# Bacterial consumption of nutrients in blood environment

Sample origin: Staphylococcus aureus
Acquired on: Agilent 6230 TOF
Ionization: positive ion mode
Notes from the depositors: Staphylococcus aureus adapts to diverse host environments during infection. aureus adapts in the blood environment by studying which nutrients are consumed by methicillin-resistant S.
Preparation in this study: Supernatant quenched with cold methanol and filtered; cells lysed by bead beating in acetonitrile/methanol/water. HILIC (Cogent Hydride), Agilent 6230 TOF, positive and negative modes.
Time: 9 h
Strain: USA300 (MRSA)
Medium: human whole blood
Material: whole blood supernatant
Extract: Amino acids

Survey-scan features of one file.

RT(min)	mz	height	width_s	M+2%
3.86	267.082	6.7e4	14	-
3.94	527.162	7.1e4	13	-
3.94	847.552	6.2e4	12	15
3.99	171.187	1.7e5	155	-
4.03	367.242	2.2e5	176	-
4.04	378.196	6.0e4	104	-
4.04	188.203	5.8e4	156	-
4.06	130.159	3.0e6	156	-
4.08	368.245	6.0e4	176	-
4.08	532.400	4.5e4	137	-
4.08	239.228	4.0e4	71	-
4.08	830.566	3.7e4	38	-
4.14	183.164	4.0e4	79	-
4.23	806.569	2.3e5	39	-
4.24	828.551	4.1e4	31	-
4.26	475.329	1.3e5	12	-
4.26	453.347	5.6e4	11	-
4.28	148.044	2.6e5	26	-
4.28	189.071	7.0e4	25	-
4.29	808.584	1.5e5	34	-
4.36	635.343	5.1e4	27	10
4.36	527.163	4.6e4	13	-
4.38	782.571	8.4e5	30	-
4.38	804.552	2.0e5	31	-
4.38	766.572	3.9e4	34	-
4.39	820.530	4.7e4	32	-
4.44	794.600	4.6e4	35	-
4.46	756.554	6.7e4	28	-
4.48	657.325	4.1e5	28	8
4.48	784.584	3.3e5	32	-
4.53	134.028	5.1e4	10	-
4.56	758.572	9.1e5	34	-
4.56	475.329	1.5e5	10	-
4.56	453.347	5.9e4	10	-
4.63	780.553	3.8e5	55	-
4.63	796.531	7.6e4	55	-
4.71	76.076	1.6e6	144	-
4.71	516.247	6.4e4	33	11
4.74	82.034	3.7e4	103	-
4.84	81.031	8.4e5	103	-
4.86	180.101	2.0e5	108	-
4.86	152.063	5.2e4	11	-
4.88	174.041	5.8e4	13	-
4.88	144.983	4.9e4	161	-
4.88	190.021	3.7e4	6	-
4.89	105.042	2.5e6	102	-
4.89	122.058	2.3e6	103	-
4.89	64.016	1.4e6	104	-
4.89	173.080	8.6e4	102	-
4.89	471.109	4.5e4	196	-
4.91	97.005	1.1e5	120	-
4.93	134.117	1.1e5	192	-
4.93	77.078	6.7e4	153	-
4.93	57.020	5.1e4	193	-
4.94	139.074	5.4e5	101	-
4.94	163.086	4.3e5	104	-
4.94	106.045	1.4e5	102	-
4.94	426.361	1.2e5	12	-
4.94	448.345	3.7e4	12	-
4.96	146.070	2.8e5	104	-
4.96	424.348	8.9e4	13	-
4.98	79.990	1.8e5	124	-
4.98	400.345	1.0e5	12	-
4.98	537.397	9.4e4	42	12
4.99	138.037	5.5e4	125	-
5.06	121.016	4.6e4	110	-
5.09	328.144	4.4e4	24	-
5.11	265.089	1.5e5	11	-
5.11	832.583	4.2e4	58	-
5.13	246.127	1.4e5	12	-
5.13	243.057	6.2e4	10	-
5.14	205.100	8.5e5	12	-
5.14	263.143	6.7e4	13	-
5.14	176.093	3.9e4	9	-
5.16	166.088	4.1e6	13	1
5.16	207.115	1.1e6	13	-
5.16	224.131	4.8e5	13	-
5.16	760.585	2.5e5	16	11
5.16	120.081	2.2e5	12	-
5.16	786.601	1.7e5	15	15
5.16	134.045	1.4e5	11	-
5.16	409.188	1.1e5	16	-
5.16	810.600	8.5e4	18	29
5.16	188.073	7.2e4	12	-
5.16	175.075	3.9e4	16	-
5.16	798.540	3.9e4	17	20
5.18	274.277	1.1e5	49	-
5.19	192.084	4.4e4	9	-
5.21	294.159	1.9e5	14	-
5.21	353.125	9.6e4	17	21
5.21	240.126	8.3e4	11	-
5.21	729.591	5.3e4	11	15
5.23	182.083	7.0e5	11	1
5.23	701.561	4.3e5	9	-
5.23	723.542	2.0e5	11	-
5.23	223.110	1.8e5	11	-
5.23	294.162	1.7e5	9	-
5.23	136.043	4.4e4	8	-
5.23	280.145	4.2e4	8	-
5.24	247.148	2.3e6	9	-
5.24	725.557	1.2e5	10	-
5.24	269.129	1.1e5	11	-
5.24	689.213	9.1e4	9	9
5.24	285.104	4.8e4	11	-
5.24	316.143	3.9e4	14	-
5.26	132.102	5.6e6	9	-
5.26	173.130	1.8e6	7	-
5.26	150.060	1.4e6	8	-
5.26	190.146	8.4e5	8	-
5.26	86.096	5.3e5	9	-
5.26	703.575	2.9e5	8	11
5.26	191.087	1.8e5	8	-
5.26	230.117	1.3e5	6	-
5.26	191.146	1.0e5	7	-
5.26	675.545	1.0e5	6	13
5.26	514.290	4.3e4	7	-
5.26	689.559	4.1e4	7	-
5.26	87.093	4.0e4	45	-
5.26	133.032	3.9e4	8	-
5.28	118.086	3.7e6	7	-
5.28	159.114	1.1e6	7	-
5.28	176.130	4.8e5	7	-
5.28	72.081	4.8e5	7	-
5.28	148.063	2.0e5	7	-
5.28	360.206	1.9e5	3	-
5.28	306.196	1.1e5	7	-
5.28	524.375	7.4e4	7	-
5.28	138.091	5.5e4	8	-
5.28	186.223	4.9e4	18	-
5.28	55.054	4.7e4	7	-
5.28	449.242	4.0e4	9	-
5.29	227.128	7.6e5	5	-
5.29	104.070	5.4e5	6	-
5.29	145.098	1.7e5	6	-
5.29	162.110	1.1e5	5	-
5.29	172.112	1.0e5	5	-
5.29	58.065	9.0e4	6	-
5.29	158.095	5.7e4	7	-
5.29	277.109	4.6e4	6	-
5.29	161.097	4.6e4	5	-
5.29	433.246	4.0e4	8	-
5.31	114.066	1.1e6	8	-
5.31	245.139	1.7e5	5	-
5.31	90.055	7.9e4	7	-
5.31	155.094	7.4e4	6	-
5.31	697.527	5.6e4	9	-
5.31	726.560	5.0e4	11	-
5.31	259.156	3.9e4	5	-
5.33	60.056	4.9e5	6	-
5.33	152.023	1.9e5	5	-
5.33	289.052	6.4e4	5	-
5.33	265.085	5.9e4	4	-
5.33	267.123	4.6e4	4	-
5.34	136.049	1.2e6	5	-
5.34	249.111	1.1e6	5	-
5.34	177.077	5.5e5	5	-
5.34	130.098	3.0e5	6	-
5.34	243.159	2.8e5	6	-
5.34	243.216	1.5e5	5	-
5.34	362.170	1.0e5	4	-
5.34	154.060	8.0e4	5	-
5.34	199.126	5.6e4	5	-
5.34	185.110	4.0e4	5	-
5.36	165.140	1.1e5	5	-
5.36	151.126	9.8e4	5	-
5.36	224.178	4.3e4	4	-
5.38	74.097	1.1e7	7	-
5.38	187.158	1.3e6	5	-
5.38	115.123	6.3e5	6	-
5.38	132.138	2.8e5	4	-
5.38	150.129	2.5e5	5	-
5.38	218.081	6.2e4	5	-
5.38	183.164	4.5e4	4	-
5.43	102.128	2.3e5	30	-
5.44	122.093	8.6e5	5	-
5.53	906.825	3.8e4	88	-
5.58	430.918	8.8e4	101	-
5.58	498.905	7.2e4	98	-
5.58	566.892	6.0e4	97	-
5.58	702.865	5.3e4	93	-
5.58	634.878	5.2e4	91	-
5.58	838.838	4.8e4	90	-
5.58	770.852	4.8e4	90	-
5.68	546.356	2.3e5	14	6
5.68	614.343	6.3e4	14	7
5.68	566.325	5.0e4	13	-
5.73	362.930	9.8e4	104	-
5.76	544.340	1.4e5	14	-
5.76	612.327	3.8e4	14	-
5.79	199.993	7.4e4	146	-
5.88	542.325	1.9e5	14	-
5.88	610.312	5.4e4	15	-
5.93	518.326	7.5e5	15	-
5.93	586.312	2.0e5	14	6
5.93	294.943	9.9e4	111	-
5.93	654.299	7.2e4	15	8
5.93	722.285	3.7e4	14	9
5.94	226.954	2.2e5	112	-
5.94	496.343	6.5e4	15	-
6.06	546.356	2.3e5	13	6
6.06	566.325	5.3e4	12	-
6.08	614.343	6.6e4	13	-
6.16	544.340	1.5e5	13	-
6.16	173.073	5.2e4	8	-
6.16	612.327	4.2e4	13	-
6.28	542.325	2.2e5	13	-
6.28	610.312	6.3e4	13	-
6.34	104.107	5.1e6	56	-
6.34	518.326	8.7e5	13	7
6.34	586.312	2.3e5	13	6
6.34	654.299	8.2e4	13	8
6.34	496.343	7.2e4	13	6
6.34	722.285	4.4e4	13	8
6.38	60.074	5.1e4	41	-
6.52	90.977	3.7e5	201	-
6.52	158.966	1.4e5	160	-
6.61	132.004	2.6e5	200	-
6.61	173.032	1.7e5	200	-
6.61	769.482	7.2e4	17	15
6.62	173.076	7.1e4	140	-
6.64	701.496	6.9e5	16	10
6.66	190.048	1.8e5	199	-
6.66	207.064	3.8e4	197	-
6.67	149.020	1.2e5	206	-
6.72	132.076	5.2e4	27	-
7.06	701.496	7.4e5	13	10
7.06	769.482	8.2e4	14	-
7.06	60.069	4.1e4	26	-
7.07	717.469	1.1e5	13	18
7.62	310.918	3.9e4	121	-
7.71	242.930	7.3e4	127	-
7.92	162.113	7.8e4	68	-
8.11	156.046	6.7e4	20	-
8.17	174.941	5.4e4	132	-
8.19	141.117	8.8e4	124	-
8.39	76.080	4.4e5	12	-
8.44	553.374	6.6e4	100	-
8.44	80.996	5.2e4	12	-
8.49	164.998	5.3e4	12	-
8.52	147.981	1.0e5	183	-
8.66	106.953	1.5e5	172	-
8.66	164.997	5.1e4	181	-
8.82	176.015	6.4e4	12	8
8.84	391.215	4.9e4	13	-
8.87	371.249	1.3e5	14	5
8.87	156.046	1.1e5	14	-
8.87	118.094	5.3e4	22	-
8.94	475.332	6.6e4	13	-
8.94	484.313	5.5e4	17	-
8.96	927.661	5.3e4	13	18
8.96	484.305	5.1e4	6	-
8.97	483.320	1.8e5	15	-
9.06	254.169	9.0e5	91	-
9.09	189.056	5.0e4	113	-
9.11	229.161	6.7e4	52	-
9.11	162.084	5.4e4	27	-
9.14	255.172	1.4e5	90	-
9.22	190.919	5.4e4	71	-
9.29	130.155	1.4e6	18	-
9.29	122.920	2.6e5	18	-
9.29	106.946	1.3e5	18	-
9.29	190.909	5.6e4	18	-
9.29	140.027	4.5e4	18	-
9.29	525.295	4.1e4	12	-
9.29	124.918	4.0e4	18	-
9.29	274.872	3.8e4	18	-
9.31	533.292	5.0e4	16	-
9.31	525.303	3.9e4	16	-
9.32	491.309	3.0e5	16	-
9.32	122.930	2.6e5	48	-
9.32	943.635	1.0e5	13	24
9.34	491.300	3.1e5	12	-
9.34	483.313	1.1e5	15	-
9.34	533.284	4.9e4	14	-
9.34	206.884	3.9e4	18	-
9.36	399.128	1.3e5	218	-
9.39	399.121	1.2e5	18	-
9.41	81.991	2.5e5	162	-
9.41	99.007	1.7e5	134	-
9.41	124.928	4.0e4	51	-
9.41	274.883	3.7e4	53	-
9.42	162.119	1.6e5	22	-
9.42	98.012	8.1e4	132	-
9.42	200.077	7.4e4	22	8
9.42	415.286	5.2e4	40	-
9.44	79.986	3.3e6	18	-
9.44	138.028	6.0e5	18	-
9.44	81.984	2.6e5	18	-
9.44	98.999	1.8e5	18	-
9.44	162.108	1.7e5	18	-
9.44	200.066	7.8e4	18	9
9.44	141.110	6.5e4	18	-
9.44	415.275	5.5e4	18	-
9.44	171.183	4.0e4	18	-
9.49	97.001	2.2e6	18	-
9.49	155.044	1.9e5	18	-
9.49	115.118	1.2e5	18	-
9.49	80.988	9.1e4	18	-
9.49	189.050	5.3e4	18	-
9.49	139.031	3.9e4	18	-
9.49	553.369	3.7e4	18	-
9.56	79.993	3.3e6	165	-
9.56	138.037	6.0e5	161	8
9.56	121.019	4.2e5	157	-
9.57	97.009	2.2e6	166	-
9.57	155.053	1.8e5	161	-
9.57	273.085	1.7e5	32	-
9.57	235.129	6.6e4	32	-
9.67	189.061	5.4e4	48	-
9.67	160.141	4.6e4	43	-
9.69	80.996	8.9e4	163	-
9.79	146.120	3.9e4	21	-
9.94	229.161	5.3e4	22	-
10.01	241.038	1.4e5	15	9
10.42	241.036	2.6e5	12	10
10.44	241.038	2.6e5	12	10
10.55	383.153	6.0e4	159	-
10.67	235.125	1.0e5	17	-
10.69	273.081	1.4e5	16	9
10.69	257.106	9.4e4	15	-
10.80	74.099	5.7e6	201	-
10.80	255.054	4.9e4	8	-
10.82	189.057	4.1e4	21	-
10.84	226.161	5.9e4	12	-
10.84	171.190	5.2e4	237	-
10.85	226.164	5.9e4	15	-
10.87	141.114	4.8e4	21	-
11.12	58.067	4.6e4	21	-
11.14	104.109	2.0e7	21	1
11.14	207.210	1.2e5	8	-
11.14	243.188	7.8e4	8	34
11.14	321.205	4.6e4	10	-
11.17	60.080	2.0e5	81	-
11.22	102.128	1.8e5	151	-
11.22	152.119	5.0e4	19	-
11.32	258.116	4.5e4	6	-
11.34	230.191	2.9e5	8	-
11.34	296.072	9.4e4	6	-
11.34	280.099	6.1e4	6	-
11.37	115.125	1.8e5	195	-
11.39	75.102	2.9e5	201	-
11.40	94.067	1.0e5	20	-
11.40	213.128	5.4e4	8	-
11.42	141.115	1.7e5	37	-
11.42	132.142	1.0e5	194	-
11.44	199.114	6.8e4	7	-
11.45	87.093	5.8e4	139	-
11.47	131.118	8.4e4	35	-
11.47	178.126	4.2e4	60	-
11.49	173.033	6.5e4	92	-
11.49	247.164	5.2e4	7	-
11.50	131.165	1.7e5	256	-
11.55	90.978	1.3e5	87	-
11.57	230.190	3.6e5	7	-
11.59	83.061	5.4e4	106	-
11.62	190.049	6.8e4	92	-
11.64	130.162	1.5e6	304	-
11.64	132.005	9.1e4	89	-
11.64	149.021	4.7e4	92	-
11.74	156.079	5.3e5	7	-
11.74	178.062	4.9e4	7	-
11.74	266.164	3.9e4	10	-
11.77	101.074	3.3e5	61	-
11.79	194.121	5.3e4	56	-
11.80	229.158	1.1e5	14	-
11.85	133.099	1.4e6	7	-
11.85	116.072	1.7e5	7	-
11.85	134.111	1.2e5	4	-
11.87	70.066	7.0e4	7	-
11.89	309.169	6.5e4	20	-
11.89	191.080	6.4e4	14	-
11.90	94.065	1.4e5	12	-
11.94	175.121	4.1e5	7	-
11.99	149.130	2.4e5	55	-
11.99	527.256	1.0e5	12	-
11.99	359.169	7.0e4	13	-
11.99	695.341	5.2e4	11	-
11.99	337.186	4.8e4	13	-
11.99	516.259	4.3e4	11	-
12.00	147.114	8.1e6	13	-
12.00	84.081	4.7e5	17	-
12.00	130.087	4.1e5	13	-
12.00	169.095	9.0e4	15	-
12.00	315.204	8.8e4	6	-
12.00	129.103	7.0e4	51	-
12.00	61.030	3.8e4	32	-
12.02	170.095	3.3e5	7	-
12.02	192.078	4.6e4	7	-
12.04	189.137	3.4e5	13	-
12.04	121.117	5.8e4	36	-
12.05	161.131	1.3e5	5	-
12.05	143.120	5.0e4	65	-
12.07	203.153	3.0e5	5	-
12.10	131.113	5.9e4	19	-
12.10	107.106	4.1e4	39	-
12.10	181.106	3.8e4	95	-
12.12	173.079	6.6e4	77	-
12.14	110.021	1.2e5	12	-
12.14	89.508	6.3e4	11	-
12.20	112.061	1.2e5	38	-
